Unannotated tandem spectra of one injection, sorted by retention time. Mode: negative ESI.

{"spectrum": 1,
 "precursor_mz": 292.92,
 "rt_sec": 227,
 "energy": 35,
 "MZ": [130.20, 188.57, 192.61, 224.40, 228.35, 232.01, 248.40, 252.14, 272.35, 274.31],
 "y": [1753, 3183, 3831, 2922, 3767, 2078, 2662, 3507, 5133, 10000]}

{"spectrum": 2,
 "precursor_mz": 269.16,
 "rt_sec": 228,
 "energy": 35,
 "MZ": [136.32, 142.42, 164.45, 184.44, 220.25, 222.37, 228.30, 248.20, 250.46, 269.35],
 "y": [2221, 3147, 4905, 1851, 2221, 2221, 10000, 7589, 2684, 6479]}

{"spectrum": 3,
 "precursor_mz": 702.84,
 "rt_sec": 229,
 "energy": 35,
 "MZ": [438.34, 454.43, 498.60, 538.56, 558.49, 618.60, 622.51, 662.53, 682.67, 702.60],
 "y": [2192, 3459, 3870, 2944, 2979, 2500, 2397, 3013, 2876, 10000]}

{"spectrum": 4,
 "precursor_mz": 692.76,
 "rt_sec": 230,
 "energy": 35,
 "MZ": [326.37, 422.40, 446.42, 448.30, 476.56, 488.50, 508.48, 528.53, 672.53, 692.71],
 "y": [3081, 2671, 3357, 3767, 4727, 2944, 4109, 2671, 5479, 10000]}

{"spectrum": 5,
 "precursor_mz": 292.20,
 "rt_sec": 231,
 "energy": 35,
 "MZ": [139.68, 187.38, 203.61, 219.51, 231.22, 243.95, 271.39, 273.22, 274.34, 292.32],
 "y": [1443, 2212, 1538, 1346, 1298, 1298, 2739, 1346, 10000, 5864]}

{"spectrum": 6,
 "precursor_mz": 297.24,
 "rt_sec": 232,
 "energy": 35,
 "MZ": [154.55, 168.67, 190.47, 212.26, 228.51, 232.31, 236.27, 250.20, 276.51, 278.59],
 "y": [4602, 3808, 3648, 7459, 4285, 4602, 5869, 3808, 10000, 6032]}

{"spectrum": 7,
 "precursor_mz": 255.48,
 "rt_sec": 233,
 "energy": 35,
 "MZ": [120.30, 155.15, 166.55, 170.09, 171.41, 208.59, 210.75, 214.32, 237.19, 255.27],
 "y": [2933, 4400, 1067, 1466, 4001, 8397, 2000, 1601, 1601, 10000]}

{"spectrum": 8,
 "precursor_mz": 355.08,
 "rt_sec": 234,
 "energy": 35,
 "MZ": [166.32, 202.44, 216.72, 230.54, 290.42, 306.48, 310.36, 314.34, 334.40, 336.80],
 "y": [1948, 1364, 1364, 2728, 2273, 1948, 1818, 6689, 10000, 1494]}

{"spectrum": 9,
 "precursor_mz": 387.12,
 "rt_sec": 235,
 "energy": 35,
 "MZ": [171.43, 196.21, 213.34, 280.32, 306.36, 318.44, 326.54, 346.44, 366.49, 368.44],
 "y": [2192, 1953, 3266, 2947, 4263, 2869, 5100, 6218, 10000, 2031]}

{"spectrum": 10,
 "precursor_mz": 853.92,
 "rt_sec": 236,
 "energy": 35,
 "MZ": [314.12, 329.58, 452.45, 495.48, 535.73, 536.58, 543.48, 633.65, 693.60, 833.77],
 "y": [3921, 4707, 4314, 3921, 10000, 3333, 3530, 4707, 3530, 6860]}

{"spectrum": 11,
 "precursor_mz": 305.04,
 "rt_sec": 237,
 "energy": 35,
 "MZ": [180.37, 204.63, 216.25, 220.51, 224.16, 240.37, 244.54, 264.34, 284.34, 305.35],
 "y": [3870, 6772, 3118, 5053, 3225, 4407, 7529, 5912, 10000, 4624]}

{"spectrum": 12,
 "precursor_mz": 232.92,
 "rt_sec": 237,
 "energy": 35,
 "MZ": [147.48, 166.33, 172.29, 173.03, 186.35, 188.26, 192.58, 204.26, 212.17, 214.35],
 "y": [986, 1173, 1549, 1220, 6009, 1549, 1033, 1502, 1784, 10000]}

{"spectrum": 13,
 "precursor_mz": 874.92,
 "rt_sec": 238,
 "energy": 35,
 "MZ": [452.28, 504.61, 522.46, 526.36, 540.71, 546.60, 650.79, 754.62, 834.76, 874.82],
 "y": [4736, 3948, 4473, 3684, 4211, 5527, 10000, 4211, 3420, 8159]}

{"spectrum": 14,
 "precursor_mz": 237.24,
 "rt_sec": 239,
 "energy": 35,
 "MZ": [104.21, 130.18, 132.31, 152.20, 168.48, 170.28, 176.30, 196.38, 208.46, 216.36],
 "y": [2633, 833, 877, 1842, 921, 702, 439, 2106, 5000, 10000]}

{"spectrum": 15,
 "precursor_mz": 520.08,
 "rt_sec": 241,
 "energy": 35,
 "MZ": [199.71, 220.32, 315.50, 329.42, 345.54, 346.57, 355.48, 459.36, 479.63, 499.51],
 "y": [1770, 1146, 1406, 1666, 3699, 10000, 1615, 1355, 1510, 1666]}

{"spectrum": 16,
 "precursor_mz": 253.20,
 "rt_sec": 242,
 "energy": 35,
 "MZ": [116.26, 148.54, 166.89, 168.44, 192.34, 204.43, 212.41, 214.32, 232.39, 234.40],
 "y": [2135, 2090, 1512, 1912, 2045, 2312, 3023, 1735, 10000, 1645]}

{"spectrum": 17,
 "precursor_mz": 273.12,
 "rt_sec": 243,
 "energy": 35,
 "MZ": [142.21, 168.25, 204.42, 206.04, 208.28, 212.37, 224.45, 232.40, 252.24, 252.70],
 "y": [2406, 2531, 4937, 2088, 2216, 2216, 3102, 10000, 6772, 2153]}

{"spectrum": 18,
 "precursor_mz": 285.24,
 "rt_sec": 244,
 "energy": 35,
 "MZ": [154.47, 176.27, 178.34, 216.37, 220.13, 222.51, 224.52, 244.37, 256.52, 264.25],
 "y": [2595, 5037, 2442, 4503, 2442, 3280, 5267, 8013, 2825, 10000]}

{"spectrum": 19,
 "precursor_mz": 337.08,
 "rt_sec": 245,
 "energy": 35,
 "MZ": [118.20, 182.44, 204.37, 228.25, 232.32, 268.30, 276.20, 296.45, 316.45, 317.39],
 "y": [3257, 1231, 1411, 1154, 3872, 1384, 1667, 3770, 10000, 1179]}

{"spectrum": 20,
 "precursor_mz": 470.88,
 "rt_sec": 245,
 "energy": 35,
 "MZ": [302.37, 322.42, 342.48, 346.43, 362.38, 390.41, 410.38, 430.44, 450.46, 470.52],
 "y": [1710, 1399, 2435, 2642, 2798, 2747, 3887, 2487, 8237, 10000]}

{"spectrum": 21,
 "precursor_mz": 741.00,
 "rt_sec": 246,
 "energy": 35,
 "MZ": [446.51, 476.50, 490.55, 496.43, 516.52, 640.69, 660.69, 680.59, 720.75, 740.69],
 "y": [2917, 2756, 2244, 2340, 3142, 2435, 2404, 2725, 3813, 10000]}

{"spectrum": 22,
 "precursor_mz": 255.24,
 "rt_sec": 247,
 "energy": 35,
 "MZ": [150.27, 152.49, 166.34, 170.43, 194.28, 196.44, 210.45, 214.21, 234.37, 236.45],
 "y": [1887, 1836, 1887, 10000, 5611, 1836, 2193, 9073, 5456, 2907]}

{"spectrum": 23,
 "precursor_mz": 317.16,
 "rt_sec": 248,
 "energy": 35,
 "MZ": [181.46, 196.50, 232.39, 238.51, 248.41, 256.34, 270.59, 276.28, 296.47, 300.53],
 "y": [2362, 7205, 2241, 10000, 1521, 2121, 8727, 3042, 4080, 9205]}

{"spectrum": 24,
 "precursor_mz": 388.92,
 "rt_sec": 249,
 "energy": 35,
 "MZ": [300.38, 302.31, 304.31, 308.37, 320.57, 324.50, 328.44, 340.33, 348.45, 368.42],
 "y": [2009, 1766, 3023, 3156, 2495, 2450, 10000, 1942, 8917, 6312]}

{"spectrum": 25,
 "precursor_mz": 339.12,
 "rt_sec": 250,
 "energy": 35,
 "MZ": [162.51, 163.10, 166.60, 182.24, 214.31, 270.49, 278.29, 292.67, 298.35, 318.46],
 "y": [2969, 1428, 1485, 1765, 1540, 2579, 3111, 2493, 8349, 10000]}

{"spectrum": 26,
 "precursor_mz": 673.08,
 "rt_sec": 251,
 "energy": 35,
 "MZ": [310.74, 392.40, 398.41, 440.55, 462.45, 468.40, 486.51, 532.41, 552.52, 632.59],
 "y": [5166, 5000, 7833, 5497, 8335, 9669, 10000, 6334, 6164, 8998]}

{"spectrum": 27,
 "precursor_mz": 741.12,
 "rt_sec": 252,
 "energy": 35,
 "MZ": [434.38, 492.47, 494.44, 496.50, 540.42, 560.70, 576.71, 580.63, 660.59, 720.67],
 "y": [5078, 5399, 10000, 6190, 6668, 5239, 6668, 7619, 5078, 7619]}

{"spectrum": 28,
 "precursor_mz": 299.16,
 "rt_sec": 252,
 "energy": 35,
 "MZ": [154.23, 194.28, 196.21, 196.89, 238.47, 252.63, 258.50, 278.49, 296.51, 299.51],
 "y": [5962, 1202, 3319, 3319, 10000, 1395, 2743, 2068, 1924, 3993]}

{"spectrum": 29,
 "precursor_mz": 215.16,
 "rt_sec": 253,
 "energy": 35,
 "MZ": [155.52, 156.40, 157.51, 198.99, 215.37],
 "y": [4983, 10000, 1392, 549, 5017]}

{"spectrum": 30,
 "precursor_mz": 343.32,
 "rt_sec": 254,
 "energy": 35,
 "MZ": [214.44, 262.23, 282.39, 296.58, 298.27, 302.47, 322.42, 322.98, 325.01, 343.48],
 "y": [1569, 1634, 1601, 10000, 1536, 2419, 3267, 850, 817, 1046]}

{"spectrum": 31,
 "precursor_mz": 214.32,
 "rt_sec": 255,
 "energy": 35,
 "MZ": [155.40, 156.17, 157.29, 214.41],
 "y": [10000, 1875, 568, 3296]}

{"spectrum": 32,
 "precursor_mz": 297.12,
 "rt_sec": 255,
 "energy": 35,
 "MZ": [154.57, 168.50, 192.48, 208.53, 212.43, 232.32, 248.43, 256.23, 276.48, 278.71],
 "y": [1765, 3697, 1765, 2688, 1849, 2688, 5376, 3613, 5376, 10000]}

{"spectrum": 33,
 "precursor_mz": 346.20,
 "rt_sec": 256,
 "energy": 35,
 "MZ": [171.44, 172.44, 197.45, 228.12, 239.51, 299.38, 299.73, 317.39, 325.57, 330.56],
 "y": [4000, 5260, 1925, 592, 8742, 2222, 3332, 444, 2666, 10000]}

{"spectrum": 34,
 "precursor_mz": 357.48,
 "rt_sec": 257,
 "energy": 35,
 "MZ": [162.45, 192.40, 193.53, 297.48, 299.52, 300.76, 310.34, 310.75, 337.58, 357.57],
 "y": [6106, 6019, 6546, 1859, 3186, 1769, 3717, 3717, 2565, 10000]}

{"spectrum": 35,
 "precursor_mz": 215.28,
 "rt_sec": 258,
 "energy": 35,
 "MZ": [155.32, 156.37, 156.99],
 "y": [1549, 10000, 450]}

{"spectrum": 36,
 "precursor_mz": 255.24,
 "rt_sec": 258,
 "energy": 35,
 "MZ": [142.24, 150.27, 152.40, 170.33, 190.33, 194.47, 214.29, 214.83, 234.45, 236.43],
 "y": [2320, 5000, 2825, 9783, 3769, 2680, 1956, 3332, 10000, 3189]}

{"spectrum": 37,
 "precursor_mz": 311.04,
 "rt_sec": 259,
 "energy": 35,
 "MZ": [146.55, 186.36, 204.36, 206.30, 242.39, 248.67, 270.40, 274.43, 290.30, 292.39],
 "y": [2441, 2441, 2602, 2358, 2358, 3983, 5694, 10000, 9348, 8050]}

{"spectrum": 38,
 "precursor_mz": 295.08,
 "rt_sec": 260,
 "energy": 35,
 "MZ": [154.63, 170.46, 181.91, 214.45, 230.41, 234.33, 250.29, 254.33, 274.26, 276.24],
 "y": [2934, 3802, 4129, 3695, 9778, 4237, 3043, 6407, 10000, 5653]}

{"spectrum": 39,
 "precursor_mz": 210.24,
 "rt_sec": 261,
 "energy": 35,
 "MZ": [114.27, 155.41, 165.26, 171.42, 172.38, 189.48, 210.52],
 "y": [237, 1105, 895, 10000, 1342, 211, 263]}

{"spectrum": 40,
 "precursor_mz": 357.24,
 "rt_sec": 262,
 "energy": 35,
 "MZ": [162.37, 192.40, 193.39, 292.42, 299.46, 310.72, 312.58, 316.32, 317.39, 336.35],
 "y": [2911, 10000, 3508, 2463, 3134, 2762, 2014, 7539, 2238, 9403]}

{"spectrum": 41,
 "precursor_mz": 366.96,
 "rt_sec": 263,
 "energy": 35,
 "MZ": [222.55, 242.11, 286.48, 298.57, 299.42, 302.47, 306.43, 320.64, 326.47, 346.42],
 "y": [1677, 1889, 1542, 9946, 1969, 1809, 10000, 2155, 7450, 9049]}

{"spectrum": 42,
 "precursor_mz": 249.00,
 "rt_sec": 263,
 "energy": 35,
 "MZ": [144.33, 164.52, 181.10, 182.37, 191.25, 204.57, 208.24, 220.12, 220.56, 228.36],
 "y": [1905, 6666, 1428, 2381, 1428, 2381, 7619, 1666, 1905, 10000]}

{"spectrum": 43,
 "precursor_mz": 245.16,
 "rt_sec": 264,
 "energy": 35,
 "MZ": [140.54, 156.31, 160.54, 178.30, 180.35, 184.41, 198.51, 204.41, 216.22, 224.34],
 "y": [2412, 2841, 2139, 2180, 10000, 2180, 5914, 8328, 5175, 7859]}

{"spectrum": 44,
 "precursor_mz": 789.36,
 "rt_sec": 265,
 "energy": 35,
 "MZ": [340.39, 390.51, 392.52, 438.38, 465.45, 500.43, 502.60, 544.68, 584.53, 628.53],
 "y": [5000, 10000, 7998, 7334, 6665, 5000, 9331, 5000, 5332, 8667]}

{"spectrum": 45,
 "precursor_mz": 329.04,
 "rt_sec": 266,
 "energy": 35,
 "MZ": [112.19, 174.57, 244.16, 248.29, 268.33, 282.61, 284.59, 288.58, 308.36, 310.40],
 "y": [3332, 2873, 2451, 2681, 5285, 4136, 4062, 2566, 10000, 2451]}

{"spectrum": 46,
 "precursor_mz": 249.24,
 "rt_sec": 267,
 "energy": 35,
 "MZ": [144.16, 163.99, 165.07, 182.15, 188.25, 197.98, 204.71, 220.48, 228.48, 249.53],
 "y": [2918, 695, 417, 1320, 2571, 834, 4931, 1250, 10000, 2015]}

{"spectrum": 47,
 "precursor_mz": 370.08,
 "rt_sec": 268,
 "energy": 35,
 "MZ": [205.18, 221.43, 237.30, 301.47, 309.46, 313.68, 323.77, 325.61, 329.51, 349.43],
 "y": [1705, 1778, 1778, 2446, 6520, 1778, 2815, 3778, 10000, 7113]}

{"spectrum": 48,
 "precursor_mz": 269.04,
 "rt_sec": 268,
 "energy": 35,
 "MZ": [116.25, 164.37, 170.34, 184.33, 187.23, 196.91, 228.35, 240.18, 248.34, 250.63],
 "y": [2269, 4333, 2887, 6702, 5466, 1753, 4124, 1443, 10000, 6804]}

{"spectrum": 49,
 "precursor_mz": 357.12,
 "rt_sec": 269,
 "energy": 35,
 "MZ": [162.44, 164.41, 192.44, 193.40, 232.44, 296.20, 299.50, 312.86, 316.54, 336.38],
 "y": [6180, 3090, 9433, 7156, 2683, 2114, 6341, 1545, 10000, 5771]}

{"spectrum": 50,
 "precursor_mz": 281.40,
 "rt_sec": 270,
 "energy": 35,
 "MZ": [172.24, 176.56, 196.41, 216.50, 217.27, 220.45, 236.39, 240.33, 241.36, 260.50],
 "y": [3735, 2651, 5058, 2651, 3372, 9756, 5902, 4820, 1686, 10000]}

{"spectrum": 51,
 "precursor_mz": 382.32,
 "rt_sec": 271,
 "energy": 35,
 "MZ": [144.30, 171.41, 172.31, 208.30, 335.63, 341.41, 342.44, 361.32, 362.32, 382.36],
 "y": [9452, 4247, 4932, 3105, 6164, 4384, 4566, 4292, 4155, 10000]}

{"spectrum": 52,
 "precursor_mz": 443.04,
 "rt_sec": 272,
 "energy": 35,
 "MZ": [306.51, 310.42, 318.41, 322.50, 342.38, 362.31, 372.18, 382.38, 402.46, 422.39],
 "y": [1863, 1739, 1739, 1615, 5091, 6210, 2545, 6646, 10000, 9503]}

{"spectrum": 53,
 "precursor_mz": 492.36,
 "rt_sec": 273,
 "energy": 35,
 "MZ": [171.28, 194.17, 214.60, 311.64, 318.56, 342.48, 403.07, 412.54, 472.40, 492.48],
 "y": [4787, 4364, 3660, 3380, 5773, 5916, 3520, 7884, 5209, 10000]}

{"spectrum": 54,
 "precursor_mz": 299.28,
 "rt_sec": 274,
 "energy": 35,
 "MZ": [154.28, 155.81, 196.44, 214.92, 238.43, 252.59, 278.48, 296.76],
 "y": [5612, 667, 6331, 1000, 10000, 2612, 2388, 500]}

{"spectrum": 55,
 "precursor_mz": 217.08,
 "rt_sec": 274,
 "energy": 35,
 "MZ": [126.26, 132.18, 148.29, 152.45, 156.22, 166.44, 176.29, 188.34, 196.46, 198.14],
 "y": [1266, 1774, 4940, 5696, 1393, 2279, 1900, 1140, 10000, 1520]}

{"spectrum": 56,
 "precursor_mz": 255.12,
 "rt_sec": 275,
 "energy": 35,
 "MZ": [132.22, 142.26, 166.37, 170.27, 174.35, 186.37, 195.12, 204.60, 214.27, 234.47],
 "y": [2237, 3289, 2105, 8421, 2105, 4737, 2368, 2763, 10000, 6842]}

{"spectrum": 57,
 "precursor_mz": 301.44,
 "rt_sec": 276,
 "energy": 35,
 "MZ": [209.94, 216.47, 240.57, 254.14, 254.73, 260.18, 261.32, 280.31, 298.68, 301.59],
 "y": [1679, 3986, 3358, 840, 840, 1119, 350, 1119, 560, 10000]}

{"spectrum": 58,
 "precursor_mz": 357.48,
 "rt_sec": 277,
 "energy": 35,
 "MZ": [150.36, 162.37, 178.32, 192.47, 193.40, 194.13, 278.76, 357.58],
 "y": [1230, 6919, 1282, 7278, 4305, 1128, 923, 10000]}

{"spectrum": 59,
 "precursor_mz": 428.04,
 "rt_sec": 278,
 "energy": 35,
 "MZ": [170.41, 171.39, 307.41, 323.52, 327.39, 343.29, 367.45, 387.36, 407.51, 428.27],
 "y": [6310, 6600, 3786, 5434, 4076, 3495, 6990, 4562, 10000, 4562]}

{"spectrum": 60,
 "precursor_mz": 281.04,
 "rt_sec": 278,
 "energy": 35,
 "MZ": [176.17, 194.30, 200.42, 216.42, 220.46, 232.32, 234.21, 236.46, 240.36, 260.45],
 "y": [2694, 2304, 2208, 2792, 2532, 3149, 3149, 2728, 8276, 10000]}

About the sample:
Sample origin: Mus musculus
Acquired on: ABI Sciex 5500 QTrap
Study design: Lipidomics of mouse embryonic lenses at E18.5 comparing Gpx4 knockout with wild type to test how GPX4 loss affects phospholipids and oxidized phospholipids. Four pooled lens samples per genotype were each acquired with three scan types.
Material: embryonic eye lens
Method: EMS with IDA, negative mode, C18
Genotype: wild type
Time: embryonic day 18.5
Sample: chromatography: Reversed phase; Thermo Accucore C18 (100 x 4.6mm, 2um)
Study: Deficiency in glutathione peroxidase 4 (GPX4) results in abnormal lens development and newborn cataract
Accession: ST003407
